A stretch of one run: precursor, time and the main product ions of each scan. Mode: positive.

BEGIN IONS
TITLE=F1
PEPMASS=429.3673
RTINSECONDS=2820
429.3669 100
165.0888 98
163.1096 20
205.1196 13
98.9831 11
219.1351 10
191.1040 9
177.0886 7
208.9504 7
401.3369 7
233.1505 7
289.2125 5
149.0941 5
411.3566 5
END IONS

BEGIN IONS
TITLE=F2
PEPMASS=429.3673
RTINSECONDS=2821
165.0273 100
411.4037 43
401.3405 34
205.0991 27
318.9253 26
163.1538 20
219.1646 9
317.3837 7
191.1571 7
175.0647 7
289.2675 6
233.1886 6
341.1004 6
373.3441 6
END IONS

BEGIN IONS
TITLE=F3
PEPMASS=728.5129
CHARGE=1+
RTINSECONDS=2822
668.6344 100
184.0638 81
511.3400 66
669.6909 62
587.5548 55
389.4490 49
685.2589 49
622.5341 45
686.5730 45
632.6096 41
358.9975 39
388.2735 38
482.3268 35
546.4992 33
END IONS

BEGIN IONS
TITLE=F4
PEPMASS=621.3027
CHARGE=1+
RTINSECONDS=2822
621.3002 100
433.1479 26
509.1775 24
271.2017 21
279.1105 14
335.1723 13
453.1162 11
215.1396 10
223.0485 9
377.0858 4
159.0781 4
243.1712 4
213.1605 3
147.1149 3
END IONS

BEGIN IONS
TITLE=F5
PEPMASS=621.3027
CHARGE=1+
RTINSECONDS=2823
565.3173 100
509.2242 42
433.2414 25
335.2162 19
271.1957 11
241.2004 11
321.2008 8
279.0718 8
215.1465 6
453.1841 6
351.2465 5
434.1748 3
311.2828 3
604.6384 3
END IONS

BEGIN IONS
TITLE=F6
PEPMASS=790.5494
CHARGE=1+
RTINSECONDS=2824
184.0724 100
772.7599 65
773.6918 49
605.6810 49
771.9709 35
591.3762 25
731.6132 23
768.1041 20
667.5696 15
312.9431 14
495.7155 14
714.6127 13
729.3511 13
477.3542 12
END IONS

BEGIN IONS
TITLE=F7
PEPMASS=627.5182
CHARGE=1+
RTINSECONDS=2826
341.2624 100
340.3509 92
339.2920 18
271.0858 11
270.2441 7
323.7088 6
609.4493 6
336.1378 5
203.1174 5
253.1581 5
566.5133 5
462.3951 5
422.3382 5
213.1889 5
END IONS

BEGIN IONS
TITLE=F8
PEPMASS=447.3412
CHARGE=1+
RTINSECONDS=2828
289.0680 100
141.0634 50
307.1815 15
85.1171 9
99.0986 8
149.0359 2
END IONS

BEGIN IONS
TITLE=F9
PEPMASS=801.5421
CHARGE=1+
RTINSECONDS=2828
219.1075 100
783.6075 51
184.1214 29
784.5820 25
742.6805 22
435.3302 19
602.4662 16
743.3546 13
663.0820 13
307.1620 12
655.6852 11
560.5160 10
728.5536 10
714.8309 9
END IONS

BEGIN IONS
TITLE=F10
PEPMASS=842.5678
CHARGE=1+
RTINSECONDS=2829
825.5579 100
657.6489 90
580.5074 77
500.6752 74
824.4156 57
620.7225 50
184.0820 40
510.9415 40
755.6294 35
779.7037 35
662.2633 34
463.2933 31
659.6038 30
282.9567 29
END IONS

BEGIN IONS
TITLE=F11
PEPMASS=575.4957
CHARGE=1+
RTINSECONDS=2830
95.0844 100
109.0998 60
121.0996 43
135.1149 35
97.1000 31
123.1152 29
93.0687 26
107.0842 21
149.1303 15
137.1305 14
111.1153 10
133.0995 9
147.1147 9
91.0531 8
END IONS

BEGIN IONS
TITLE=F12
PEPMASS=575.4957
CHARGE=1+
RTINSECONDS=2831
313.3866 100
319.2485 66
237.1635 46
265.2454 45
263.1946 42
339.3571 37
239.1981 33
501.4838 27
135.1451 21
557.5957 17
321.3239 15
149.1645 14
219.1581 13
519.4607 13
END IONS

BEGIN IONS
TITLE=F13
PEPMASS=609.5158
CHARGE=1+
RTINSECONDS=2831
184.0706 100
104.1057 56
185.0744 17
95.0843 14
105.1087 12
591.4475 12
119.0838 12
91.0531 10
131.0840 10
109.0999 9
93.0686 9
105.0683 9
145.0987 8
133.0988 7
END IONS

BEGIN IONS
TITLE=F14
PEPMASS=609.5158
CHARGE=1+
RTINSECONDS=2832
591.5430 100
553.3992 28
369.3152 19
141.0709 16
241.2109 14
592.4447 13
281.3064 13
492.3601 13
497.2714 12
184.2253 11
225.1453 10
253.3040 8
367.2363 8
518.2372 8
END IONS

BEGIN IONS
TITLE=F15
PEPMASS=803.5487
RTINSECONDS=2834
184.1069 100
785.6875 85
220.2338 29
786.6702 19
702.6124 16
185.1390 12
418.3897 9
743.6361 8
730.3735 8
667.3079 7
736.8748 7
458.2944 7
567.7806 7
501.3646 6
END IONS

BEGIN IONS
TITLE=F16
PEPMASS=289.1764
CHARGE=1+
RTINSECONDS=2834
271.1268 100
245.1895 21
97.0622 20
224.9899 18
253.2023 18
228.2074 18
173.1110 12
177.1740 12
211.0654 11
244.1586 10
125.0082 7
219.1738 7
254.1041 7
229.0619 6
END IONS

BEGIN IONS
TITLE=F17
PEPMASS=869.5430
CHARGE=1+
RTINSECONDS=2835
609.6191 100
851.8259 10
771.6943 5
651.4513 5
605.0345 5
491.5634 5
369.4102 4
311.2978 4
387.1899 4
367.2998 4
817.0758 3
767.7179 3
461.5266 3
628.5686 3
END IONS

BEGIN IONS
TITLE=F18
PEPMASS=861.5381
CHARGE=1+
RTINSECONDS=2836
844.6498 100
677.4508 49
700.5865 36
777.6176 32
803.6655 24
844.0031 23
601.8067 22
845.6803 21
602.6338 21
524.4244 21
818.8973 20
606.5681 19
775.7268 19
764.6777 14
END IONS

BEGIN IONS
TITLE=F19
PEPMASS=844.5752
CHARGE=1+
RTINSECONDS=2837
184.0705 100
264.2646 19
255.2281 17
463.2048 3
185.0739 3
445.0161 2
94.9251 2
447.4782 2
616.9171 2
127.8829 2
209.9312 2
187.1204 2
END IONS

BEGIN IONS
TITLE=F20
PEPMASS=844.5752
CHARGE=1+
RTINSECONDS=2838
659.6618 100
844.5719 92
826.7095 71
724.7039 37
184.0840 23
520.6055 21
255.2071 20
785.5857 17
502.5419 16
487.3362 13
732.3940 13
788.4453 12
672.7023 10
658.5969 10
END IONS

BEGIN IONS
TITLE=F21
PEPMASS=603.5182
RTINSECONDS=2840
603.5187 100
95.0844 13
109.0998 9
121.0996 7
123.1153 6
93.0688 5
107.0842 5
135.1149 5
97.1001 4
163.1460 4
96.0877 3
265.2495 3
110.1032 3
164.1492 3
END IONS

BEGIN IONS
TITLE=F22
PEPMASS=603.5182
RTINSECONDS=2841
603.5268 100
346.2878 24
585.3942 13
547.5122 11
319.3198 9
265.1428 9
320.2449 7
273.1700 7
347.1516 6
345.2983 6
192.1107 6
339.2182 6
266.1476 6
239.2730 5
END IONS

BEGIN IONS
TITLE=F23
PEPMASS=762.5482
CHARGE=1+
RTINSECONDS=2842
184.0706 100
339.2845 15
603.5260 11
265.2488 8
95.0844 7
185.0741 7
135.1149 6
621.5359 5
121.0994 5
124.9981 4
97.0999 4
247.2386 4
109.0997 4
149.1304 3
END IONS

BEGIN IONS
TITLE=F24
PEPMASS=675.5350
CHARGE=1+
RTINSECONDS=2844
657.5439 100
656.8488 22
184.0330 17
433.4610 12
557.4465 11
579.4948 10
178.1355 9
618.6385 8
445.6508 8
363.1642 8
619.5229 7
524.1241 5
153.1061 4
END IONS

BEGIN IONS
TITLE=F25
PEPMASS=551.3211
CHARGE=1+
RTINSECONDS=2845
439.1970 100
383.1358 30
495.2591 15
327.0733 3
END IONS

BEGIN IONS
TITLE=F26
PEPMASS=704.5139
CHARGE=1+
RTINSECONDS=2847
183.9937 100
620.4645 4
367.2003 4
688.7910 4
645.5927 4
619.6276 3
185.0849 3
560.4842 3
649.0026 3
617.3234 2
686.4757 2
END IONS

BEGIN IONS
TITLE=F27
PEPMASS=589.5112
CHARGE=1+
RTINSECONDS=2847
589.5100 100
95.0844 60
121.0995 39
135.1149 38
109.0998 35
97.1000 31
251.2334 21
265.2490 20
123.1152 19
149.1302 18
111.1154 16
546.3532 14
93.0687 11
107.0841 11
END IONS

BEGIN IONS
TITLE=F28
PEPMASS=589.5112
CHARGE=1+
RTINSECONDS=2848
265.2398 100
251.2876 98
528.3850 69
515.6125 56
571.5576 47
321.3470 36
307.2511 32
546.4300 28
135.0473 24
233.2954 20
247.2127 17
191.2119 15
533.6317 14
572.5655 13
END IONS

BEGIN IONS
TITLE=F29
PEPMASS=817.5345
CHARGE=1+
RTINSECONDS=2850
184.0705 100
219.1710 39
283.0148 23
198.9711 16
185.0745 11
328.2512 5
535.4989 5
327.2491 4
191.9996 3
163.1096 3
461.2010 3
220.1750 2
124.9990 2
END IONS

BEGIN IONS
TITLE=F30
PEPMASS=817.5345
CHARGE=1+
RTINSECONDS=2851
535.6255 100
283.0565 49
799.2969 30
744.4799 19
599.4504 18
475.4537 15
537.3848 15
461.4037 14
557.9673 13
746.4828 12
757.5636 11
198.9353 11
688.2023 10
641.7046 10
END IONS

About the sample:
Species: Homo sapiens
MS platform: LTQ Orbitrap Velos
Sample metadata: treatment: pandemic H1N1 influenza virus (Cal04); material: cultured lung cells, lipid extract; strain: Calu-3; extract: MPLEx chloroform/methanol, organic phase (lipids); method: lipidomics LC-MS/MS, positive mode, C18 column, LTQ Orbitrap Velos; time: 7 h
Title: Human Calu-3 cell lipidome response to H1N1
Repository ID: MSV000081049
